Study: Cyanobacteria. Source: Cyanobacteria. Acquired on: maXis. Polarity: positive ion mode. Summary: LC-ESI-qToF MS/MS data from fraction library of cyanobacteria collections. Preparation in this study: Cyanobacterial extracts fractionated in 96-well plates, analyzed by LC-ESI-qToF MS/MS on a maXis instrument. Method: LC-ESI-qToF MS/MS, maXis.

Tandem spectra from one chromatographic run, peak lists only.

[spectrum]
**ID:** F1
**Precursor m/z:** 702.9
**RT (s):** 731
159.0 -> 31
226.9 -> 56
294.9 -> 5
362.9 -> 24
363.9 -> 5
430.9 -> 100
431.9 -> 4
432.9 -> 4
439.2 -> 5
495.3 -> 12
498.9 -> 19
551.3 -> 8
566.9 -> 16
567.9 -> 5
568.9 -> 4
607.4 -> 6
663.5 -> 10
702.8 -> 4

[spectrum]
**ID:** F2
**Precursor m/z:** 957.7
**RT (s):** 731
125.7 -> 5
159.0 -> 15
227.0 -> 26
229.2 -> 5
285.2 -> 5
291.2 -> 5
294.9 -> 36
299.1 -> 5
352.9 -> 5
362.9 -> 8
397.1 -> 5
401.9 -> 5
472.9 -> 5
602.1 -> 6
679.5 -> 20
680.5 -> 9
682.5 -> 5
685.4 -> 5
685.4 -> 8
686.4 -> 7
687.4 -> 6
702.9 -> 11
729.5 -> 7
730.5 -> 5
789.7 -> 5
865.0 -> 5
955.6 -> 6
957.7 -> 100

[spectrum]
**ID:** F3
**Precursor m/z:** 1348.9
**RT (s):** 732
159.0 -> 4
226.9 -> 10
431.9 -> 5
498.9 -> 5
566.9 -> 5
685.4 -> 100
686.4 -> 45
687.4 -> 10
688.4 -> 6
864.1 -> 6
958.7 -> 4
1334.0 -> 4
1348.9 -> 21

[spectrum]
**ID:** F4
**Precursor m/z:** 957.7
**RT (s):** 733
111.1 -> 4
159.0 -> 8
211.2 -> 5
226.9 -> 33
228.0 -> 4
230.9 -> 4
293.1 -> 8
294.9 -> 22
295.2 -> 4
296.1 -> 5
296.9 -> 4
362.9 -> 9
430.9 -> 5
463.5 -> 4
498.9 -> 4
679.5 -> 20
680.5 -> 7
685.4 -> 14
686.4 -> 6
691.9 -> 4
703.5 -> 4
729.5 -> 6
730.5 -> 4
842.8 -> 4
872.8 -> 4
926.8 -> 5
957.4 -> 4
957.7 -> 100

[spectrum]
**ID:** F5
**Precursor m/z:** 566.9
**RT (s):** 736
159.0 -> 24
227.0 -> 100
228.0 -> 4
230.9 -> 5
233.9 -> 5
294.9 -> 31
295.9 -> 5
362.9 -> 72
363.9 -> 6
430.9 -> 32
431.9 -> 9
432.9 -> 5
498.9 -> 12
520.6 -> 4
521.6 -> 6
523.6 -> 4
534.3 -> 4
563.8 -> 5
564.6 -> 6
565.2 -> 4
565.4 -> 5
566.6 -> 4
566.6 -> 10

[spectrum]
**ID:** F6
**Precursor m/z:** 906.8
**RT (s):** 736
110.6 -> 6
149.5 -> 6
159.0 -> 16
226.9 -> 100
228.0 -> 9
229.0 -> 6
245.1 -> 6
249.2 -> 10
294.9 -> 14
362.9 -> 22
363.9 -> 9
430.9 -> 15
437.2 -> 5
449.1 -> 5
498.9 -> 10
499.9 -> 5
549.2 -> 6
566.9 -> 5
626.3 -> 7
631.8 -> 7
634.9 -> 26
635.9 -> 10
662.3 -> 5
701.4 -> 6
702.9 -> 21
703.9 -> 8
770.8 -> 15
903.5 -> 9

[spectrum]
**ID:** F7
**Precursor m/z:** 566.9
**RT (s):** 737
91.0 -> 5
120.5 -> 5
159.0 -> 47
197.4 -> 6
200.0 -> 5
227.0 -> 100
254.3 -> 5
283.9 -> 5
284.3 -> 6
285.2 -> 13
285.6 -> 6
294.9 -> 37
296.9 -> 7
345.9 -> 5
362.9 -> 82
363.9 -> 5
369.2 -> 5
430.9 -> 51
431.9 -> 8
433.5 -> 5
478.5 -> 5
520.6 -> 9
521.6 -> 8
545.5 -> 5
563.6 -> 5
563.9 -> 5
564.4 -> 6
566.6 -> 11

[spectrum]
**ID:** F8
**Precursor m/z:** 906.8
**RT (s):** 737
159.0 -> 16
226.0 -> 8
227.0 -> 100
228.0 -> 8
259.1 -> 8
294.9 -> 7
301.2 -> 6
362.9 -> 26
365.1 -> 8
422.9 -> 7
430.9 -> 30
456.8 -> 8
498.9 -> 10
499.9 -> 6
547.7 -> 7
566.9 -> 26
569.0 -> 6
573.2 -> 7
575.3 -> 9
632.3 -> 7
634.9 -> 28
702.9 -> 23
742.8 -> 7
770.9 -> 33
771.9 -> 10
772.8 -> 8
903.6 -> 16
906.8 -> 10

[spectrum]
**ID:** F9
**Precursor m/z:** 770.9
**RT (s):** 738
108.1 -> 12
159.0 -> 37
226.9 -> 100
242.2 -> 6
294.9 -> 6
298.0 -> 10
353.1 -> 6
362.9 -> 48
430.9 -> 62
431.9 -> 8
438.8 -> 9
467.1 -> 8
496.9 -> 6
498.9 -> 60
499.9 -> 17
510.3 -> 8
515.4 -> 7
564.9 -> 7
566.9 -> 40
567.9 -> 13
567.9 -> 8
634.9 -> 25
636.9 -> 8
685.4 -> 6
702.9 -> 10
703.9 -> 11
769.0 -> 6
770.8 -> 8

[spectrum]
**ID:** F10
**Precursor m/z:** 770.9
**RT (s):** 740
66.1 -> 6
108.1 -> 23
129.0 -> 5
159.0 -> 30
227.0 -> 100
242.9 -> 5
277.2 -> 7
294.9 -> 15
335.7 -> 7
362.9 -> 45
364.9 -> 7
430.9 -> 64
431.9 -> 13
453.9 -> 8
494.6 -> 6
498.9 -> 59
499.9 -> 7
566.9 -> 42
571.0 -> 7
634.9 -> 30
634.9 -> 7
635.9 -> 8
638.9 -> 5
692.8 -> 5
702.9 -> 17
768.6 -> 6
770.7 -> 8
770.9 -> 7

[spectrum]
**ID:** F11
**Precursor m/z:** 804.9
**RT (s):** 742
115.3 -> 8
146.1 -> 100
147.1 -> 6
147.1 -> 8
159.0 -> 19
187.0 -> 6
226.9 -> 54
227.0 -> 8
228.0 -> 6
263.1 -> 8
327.0 -> 6
339.0 -> 6
362.9 -> 26
430.9 -> 49
455.3 -> 7
498.9 -> 16
500.9 -> 6
505.2 -> 6
509.6 -> 8
530.8 -> 6
566.9 -> 10
575.0 -> 8
634.9 -> 8
641.1 -> 10
770.8 -> 6
770.9 -> 10
778.2 -> 7
804.6 -> 7

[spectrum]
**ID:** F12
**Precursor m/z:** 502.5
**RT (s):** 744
133.1 -> 3
159.0 -> 8
162.0 -> 4
163.0 -> 4
184.9 -> 2
203.2 -> 3
226.9 -> 10
228.0 -> 5
229.0 -> 6
254.9 -> 3
256.3 -> 4
257.2 -> 3
266.0 -> 4
320.9 -> 3
363.9 -> 3
364.9 -> 3
366.9 -> 4
433.0 -> 4
434.9 -> 2
437.1 -> 2
459.2 -> 3
466.2 -> 4
499.3 -> 2
500.4 -> 2
500.5 -> 7
502.3 -> 5
502.5 -> 100

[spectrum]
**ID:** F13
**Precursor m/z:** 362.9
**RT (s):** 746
109.0 -> 11
122.1 -> 9
159.0 -> 73
160.0 -> 12
161.0 -> 9
161.0 -> 8
227.0 -> 100
227.1 -> 8
227.9 -> 7
268.3 -> 10
293.0 -> 11
343.1 -> 9
360.2 -> 7
361.1 -> 5
361.2 -> 5
361.3 -> 6
363.2 -> 8
363.2 -> 8

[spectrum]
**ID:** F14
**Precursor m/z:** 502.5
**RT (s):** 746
135.9 -> 3
159.0 -> 4
227.0 -> 10
228.0 -> 5
228.0 -> 3
229.0 -> 4
263.1 -> 3
291.2 -> 3
294.9 -> 3
365.3 -> 3
388.9 -> 3
430.9 -> 6
438.2 -> 3
488.4 -> 3
500.5 -> 8
502.3 -> 5
502.4 -> 3
502.5 -> 100
502.7 -> 3
502.7 -> 4
502.9 -> 2

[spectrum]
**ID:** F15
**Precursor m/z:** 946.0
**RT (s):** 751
227.0 -> 26
249.2 -> 8
336.9 -> 12
398.4 -> 7
411.2 -> 7
421.2 -> 7
430.9 -> 19
431.9 -> 7
461.8 -> 8
465.9 -> 7
466.5 -> 11
466.5 -> 100
467.5 -> 36
469.6 -> 7
480.5 -> 9
498.9 -> 7
538.3 -> 9
542.9 -> 7
552.3 -> 7
566.9 -> 9
700.9 -> 7
702.9 -> 7
704.8 -> 7
770.9 -> 11
840.8 -> 8
877.8 -> 7
915.3 -> 10
941.8 -> 8
